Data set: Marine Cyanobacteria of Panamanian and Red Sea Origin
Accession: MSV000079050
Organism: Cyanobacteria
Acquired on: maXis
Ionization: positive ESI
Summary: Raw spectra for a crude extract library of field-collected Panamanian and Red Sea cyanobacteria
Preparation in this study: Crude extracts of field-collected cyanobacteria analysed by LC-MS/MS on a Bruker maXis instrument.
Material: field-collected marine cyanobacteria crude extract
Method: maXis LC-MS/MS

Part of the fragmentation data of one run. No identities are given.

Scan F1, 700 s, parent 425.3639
425.361 100
423.377 7
423.201 6
422.349 14
411.356 6
409.356 6
407.340 9
405.370 5
391.389 5
383.330 7
381.328 6
320.087 7
301.250 5
295.247 5
273.220 9
231.192 5
215.179 4
202.092 7
189.161 5
175.061 11
169.100 7
168.101 9
145.098 12
135.118 6
133.103 5
111.117 9
109.099 5
107.083 11

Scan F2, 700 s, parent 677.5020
677.494 100
675.508 7
675.465 16
674.653 4
674.605 6
674.510 5
660.437 3
618.408 4
617.406 4
595.319 4
565.294 4
509.220 4
504.229 4
484.293 5
426.210 4
371.241 4
362.236 3
353.205 4
311.187 4
307.139 4
289.141 4
279.179 5
279.083 14
261.073 3
255.080 6
251.088 5
234.096 4
233.077 7
221.083 3
199.092 4
195.100 3
193.081 4
189.092 4
156.085 4
149.132 4
128.125 5

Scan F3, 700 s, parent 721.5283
721.519 100
719.725 5
719.546 9
719.469 12
718.582 8
718.474 7
718.415 6
717.648 4
717.488 7
706.608 4
665.513 4
664.469 4
663.485 8
549.473 4
464.807 6
441.298 6
383.330 4
381.319 4
380.221 5
375.280 4
369.316 10
357.314 14
355.248 4
310.124 4
263.193 5
186.029 6

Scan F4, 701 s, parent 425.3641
425.360 100
423.363 9
422.335 6
416.032 5
411.367 6
409.301 4
383.336 5
374.213 5
323.276 5
265.157 5
243.207 3
241.203 5
227.051 4
225.164 6
201.126 4
199.152 3
189.078 5
183.119 5
175.149 6
175.056 5
173.130 3
171.113 5
167.066 5
163.151 3
161.129 4
159.118 5
157.106 4
149.092 5
145.101 3
135.112 3
123.115 3
109.105 7
97.099 6

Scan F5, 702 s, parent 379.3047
379.301 100
377.363 5
377.288 10
377.181 6
376.360 4
333.021 4
297.223 5
261.268 3
250.262 4
249.256 6
247.235 5
239.190 3
233.841 4
233.229 3
232.177 4
219.207 4
205.196 4
197.091 4
179.182 3
177.166 4
171.115 7
163.147 5
161.134 5
157.105 3
149.132 5
143.095 4
137.138 9
135.120 4
123.113 3
121.102 4
119.077 4
109.101 9
107.085 6
95.085 7
93.070 4
91.058 5

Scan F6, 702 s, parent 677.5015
677.495 100
675.660 7
675.460 7
674.551 3
674.479 5
674.459 5
673.500 5
663.475 3
657.498 3
617.406 3
597.423 3
505.276 5
369.203 3
321.170 3
297.100 3
293.179 5
281.113 3
279.089 3
252.144 3
239.090 7
235.217 5
235.101 2
233.082 10
229.140 2
222.079 2
221.077 7
215.072 2
205.091 3
199.095 2
193.087 3
163.114 3
156.077 3
146.118 9
144.098 3
123.119 3
107.088 4

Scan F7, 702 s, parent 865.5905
865.582 100
863.586 15
863.547 12
862.596 9
861.585 9
847.555 11
841.585 7
824.557 10
822.576 10
584.294 11
583.284 18
536.269 8
491.424 8
489.424 15
487.385 9
485.380 8
483.330 9
475.404 7
469.313 8
447.257 13
443.308 40
442.299 29
441.297 80
433.232 14
432.227 33
431.331 7
419.332 13
417.311 14
411.352 8
409.346 12
405.311 8
403.296 11
393.324 12
391.294 10
300.216 8
224.168 8

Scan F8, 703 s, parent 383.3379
383.334 100
381.319 91
367.332 8
259.248 3
179.178 3
161.130 3
149.133 5
137.135 4
135.116 5
123.118 3
121.102 3
111.118 4
109.102 6
107.089 3
97.105 4

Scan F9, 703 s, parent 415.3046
415.301 100
413.279 42
397.368 14
397.304 9
378.875 9
371.339 12
368.336 9
367.333 10
367.291 9
297.265 7
293.235 8
293.180 17
285.260 11
275.163 9
258.236 7
228.098 9
215.088 16
213.166 8
201.160 11
195.103 8
191.179 7
189.169 10
189.074 17
178.077 8
177.075 14
175.143 8
175.110 9
173.131 10
165.072 12
164.046 9
163.031 9
162.055 9
161.127 9
161.044 12
149.024 83
119.091 7

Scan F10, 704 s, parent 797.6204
797.628 17
795.522 13
793.508 10
595.316 14
581.306 15
443.334 10
442.297 45
441.415 15
441.300 100
431.328 13
429.314 23
427.292 11
425.357 11
419.330 36
418.322 23
417.314 19
416.309 10
415.303 17
413.271 17
409.352 13
408.343 11
407.336 19
406.318 11
405.317 54
404.309 12
403.301 20
396.341 12
395.334 17
393.322 27
383.333 34
382.331 15
381.326 62
380.307 13
379.301 38
369.320 12
357.364 10

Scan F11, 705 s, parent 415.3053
415.300 68
413.274 22
395.380 5
372.334 6
371.331 10
369.322 7
368.341 10
367.332 7
339.304 12
315.220 9
293.176 17
288.811 6
275.162 8
259.155 5
255.922 6
253.195 6
231.214 6
230.198 9
217.105 6
189.071 9
187.149 5
177.069 5
175.059 8
170.094 5
167.075 5
167.037 13
165.073 8
163.057 15
161.038 11
159.114 8
157.105 6
151.145 6
149.023 100
135.123 8
127.149 14
119.088 6

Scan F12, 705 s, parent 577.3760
577.373 100
575.516 14
575.435 19
575.405 17
575.381 8
574.498 30
574.416 12
563.463 9
562.425 13
556.993 8
470.058 8
432.313 8
429.390 11
411.349 8
377.245 8
335.244 9
323.148 19
322.256 9
281.164 8
250.146 8
249.159 8
238.112 14
237.106 14
235.111 12
223.095 9
221.104 8
209.070 8
203.142 16
201.048 8
183.118 14
159.116 8
146.113 13
143.083 8
131.084 8
119.047 12
109.101 14

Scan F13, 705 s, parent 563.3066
563.300 100
561.498 10
561.407 22
561.346 6
560.490 13
559.389 5
545.389 6
543.423 5
542.440 4
536.309 10
535.303 13
535.273 17
525.395 5
523.391 6
517.258 9
507.277 7
476.355 4
462.236 5
461.226 6
447.221 13
435.255 10
434.211 6
434.081 5
421.122 5
281.190 6
263.189 5
254.715 5
219.170 5
203.180 6
183.176 5
175.141 5
147.119 6
146.119 19
123.119 5
122.096 5
109.097 5

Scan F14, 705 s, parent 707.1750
707.168 100
705.479 13
704.479 10
703.554 11
703.483 8
690.513 8
627.529 10
523.423 5
449.112 5
447.120 7
446.127 9
431.077 5
430.090 9
409.280 7
385.239 7
373.098 8
372.101 10
371.321 6
371.101 5
361.027 8
359.029 7
357.066 17
356.076 8
341.016 5
300.061 8
296.090 7
293.180 5
286.004 10
242.849 5
207.134 5
207.082 9
189.167 7
157.066 7
146.118 6

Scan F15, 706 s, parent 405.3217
405.317 100
403.302 41
386.359 2
385.345 3
273.259 3
231.206 3
231.126 3
219.112 2
217.194 3
204.088 2
201.164 3
191.181 4
189.079 4
179.182 2
177.166 6
177.071 3
176.063 5
175.146 4
175.062 7
171.125 3
164.060 3
163.149 3
163.058 6
159.117 3
151.147 2
151.056 4
149.131 3
149.026 5
147.118 4
145.100 4
136.951 3
135.116 6
123.120 3
121.100 6
109.104 3
103.021 3

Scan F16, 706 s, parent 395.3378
395.335 100
393.318 62
393.208 5
392.326 3
345.350 2
343.336 3
219.208 3
191.183 2
177.164 4
175.152 2
164.151 2
151.147 3
149.134 2
135.117 5
133.102 2
123.117 5
121.100 4
109.103 6
95.087 2

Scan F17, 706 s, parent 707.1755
707.167 100
705.476 13
448.117 3
447.122 3
446.131 7
445.125 5
431.089 7
374.095 4
373.102 10
372.101 6
371.102 8
360.032 5
359.030 4
358.066 4
355.075 8
341.016 4
321.166 3
301.061 5
299.063 8
297.085 4
285.011 5
283.042 3
281.058 5
275.111 4
268.994 4
268.004 6
267.002 7
234.833 4
227.154 3
226.045 4
225.060 6
223.062 4
221.092 4
149.047 4
146.119 3
121.031 3

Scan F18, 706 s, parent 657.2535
657.249 100
655.395 7
643.417 8
642.258 11
642.222 10
641.245 10
640.244 18
639.234 43
638.486 8
637.434 8
625.224 7
609.209 12
608.213 28
607.212 31
581.216 25
580.218 30
579.215 25
569.235 7
561.256 8
560.496 7
539.199 11
537.210 9
534.226 8
529.371 15
520.169 10
506.169 9
494.191 10
456.817 12
415.919 7
411.256 7
353.110 7
289.156 7
289.071 8
240.095 9
239.150 9
185.095 7

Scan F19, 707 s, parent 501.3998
501.393 100
499.455 7
499.394 24
498.496 5
498.421 9
498.325 5
487.399 10
483.437 7
482.462 13
464.288 10
463.299 13
461.279 9
457.347 8
442.294 6
441.289 7
406.333 6
405.317 29
404.309 10
403.304 16
384.332 7
289.148 6
249.103 5
248.175 8
231.086 7
213.165 6
203.181 6
201.067 8
175.053 11
173.131 9
165.070 6
163.065 8
147.128 7
146.119 14
111.032 8
109.101 8

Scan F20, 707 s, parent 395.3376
395.334 100
393.317 82
393.211 4
392.309 3
345.350 4
275.271 3
221.229 4
219.212 3
203.178 3
191.180 3
163.148 3
143.088 3
137.133 3
135.119 6
123.116 8
121.103 4
111.116 4
110.109 3
109.103 4
107.085 4
95.086 4

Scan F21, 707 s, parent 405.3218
405.318 100
403.302 24
402.369 3
395.273 2
385.347 4
385.302 3
358.321 3
357.357 5
355.336 3
301.285 3
300.276 3
259.244 3
235.242 3
221.224 3
217.106 3
205.102 3
203.178 5
193.196 3
189.077 3
187.148 3
176.063 3
173.134 3
165.161 3
163.058 9
161.131 3
161.041 3
157.101 3
151.148 4
150.049 2
149.136 7
149.025 3
147.119 3
135.117 3
123.118 4
121.100 4
109.098 4

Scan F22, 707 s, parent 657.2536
657.248 100
655.469 9
654.438 7
643.236 6
642.236 7
641.227 9
640.244 9
639.234 19
638.457 7
620.460 5
609.212 11
608.217 8
607.210 18
600.236 7
583.215 7
582.212 5
581.209 8
580.220 7
579.217 35
572.236 6
569.222 6
564.212 5
563.253 6
561.247 7
539.206 5
538.211 6
537.204 5
531.189 5
521.182 4
511.215 6
493.180 11
483.217 7
403.234 4
332.206 5
250.190 4
239.156 4

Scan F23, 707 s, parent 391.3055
391.302 100
389.284 7
388.359 7
375.405 4
373.349 6
372.235 8
371.356 4
343.336 6
287.278 4
247.237 4
245.227 4
205.192 6
193.191 4
192.094 4
177.070 10
176.062 5
167.038 10
163.057 6
159.114 4
158.115 4
149.131 7
149.024 24
147.117 7
137.041 5
135.120 12
133.099 8
129.073 6
123.121 7
121.101 11
120.090 5
119.086 6
109.099 9
107.086 8
105.069 4
95.084 15
81.036 5

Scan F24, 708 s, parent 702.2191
700.546 14
698.667 12
698.631 10
669.182 10
519.143 9
447.113 22
446.119 21
445.116 66
431.094 9
430.089 16
429.086 33
374.096 10
373.097 14
372.101 38
371.103 100
360.028 19
359.027 22
357.068 18
356.069 32
355.069 40
341.020 15
301.062 10
300.056 9
299.061 32
298.081 12
297.085 14
287.012 10
285.007 24
282.057 10
281.051 24
267.000 21
225.045 13
224.065 12
223.064 45
207.033 10
149.045 10

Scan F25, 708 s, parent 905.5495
905.546 100
902.601 15
901.681 10
889.534 10
887.527 11
628.245 23
627.242 40
626.239 13
625.219 9
611.237 12
610.238 24
609.233 98
578.220 11
568.223 11
567.214 9
550.211 15
549.392 10
549.213 27
523.361 9
503.444 12
492.451 10
491.398 13
491.337 21
489.410 18
489.375 16
489.328 10
488.346 13
485.337 25
483.337 16
465.326 9
443.338 16
442.301 13
441.299 36
405.312 10
392.307 9
384.342 12

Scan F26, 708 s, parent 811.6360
811.636 8
809.565 13
809.507 10
445.357 5
443.303 5
442.302 45
441.300 100
433.354 9
431.332 11
429.318 13
427.313 8
421.355 5
420.340 9
419.332 17
418.322 6
417.316 24
410.361 6
409.345 8
408.338 11
407.337 20
406.327 6
405.317 9
403.296 8
397.349 9
396.336 13
395.335 32
394.322 15
393.318 51
392.305 10
391.301 18
381.334 5
315.156 6
263.109 6
250.294 6
229.160 7
163.055 8

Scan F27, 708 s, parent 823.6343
823.639 5
821.609 5
820.575 3
820.414 4
819.573 4
455.332 4
443.301 4
442.298 24
441.405 4
441.298 100
431.331 6
429.317 3
421.349 4
420.336 4
419.330 7
418.319 5
417.318 7
409.348 8
408.341 4
407.334 18
406.319 12
405.316 23
404.307 5
403.300 8
395.338 3

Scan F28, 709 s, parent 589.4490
589.442 100
587.525 7
587.405 7
586.464 2
584.241 2
546.482 3
533.393 3
492.431 2
491.375 2
481.261 2
464.312 3
463.301 4
419.226 3
399.279 3
379.224 2
368.141 2
367.135 3
336.281 2
336.206 2
313.290 2
295.210 2
269.138 4
256.181 2
254.213 2
243.115 2
231.084 3
214.080 3
213.075 6
211.141 2
193.047 2
186.089 3
185.081 4
173.076 2
167.075 3
156.077 8
121.101 2

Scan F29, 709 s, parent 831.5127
831.504 100
814.498 6
813.498 4
801.481 12
800.480 27
799.479 40
797.498 6
782.467 5
781.477 5
771.447 4
662.373 5
597.337 6
596.331 9
595.326 26
594.318 24
578.313 5
577.317 6
552.307 5
551.299 4
550.331 4
523.305 5
522.298 8
508.280 6
507.272 22
443.306 4
442.301 15
441.297 56
431.331 7
421.355 4
419.331 4
417.316 8
415.301 11
414.275 4
413.269 14
411.353 4
409.346 6

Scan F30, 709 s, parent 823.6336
821.565 6
820.589 4
819.552 3
453.385 4
451.296 4
445.337 4
443.305 4
442.302 35
441.409 3
441.296 100
439.301 3
433.310 3
432.336 4
431.330 5
430.325 6
429.318 7
427.298 5
420.334 4
419.337 13
418.316 4
417.313 9
415.334 4
410.353 5
409.348 12
408.336 8
407.333 22
406.323 10
405.318 24
403.302 7
396.329 4
395.329 6
394.319 3
393.317 4
391.313 5
315.159 5
263.147 4
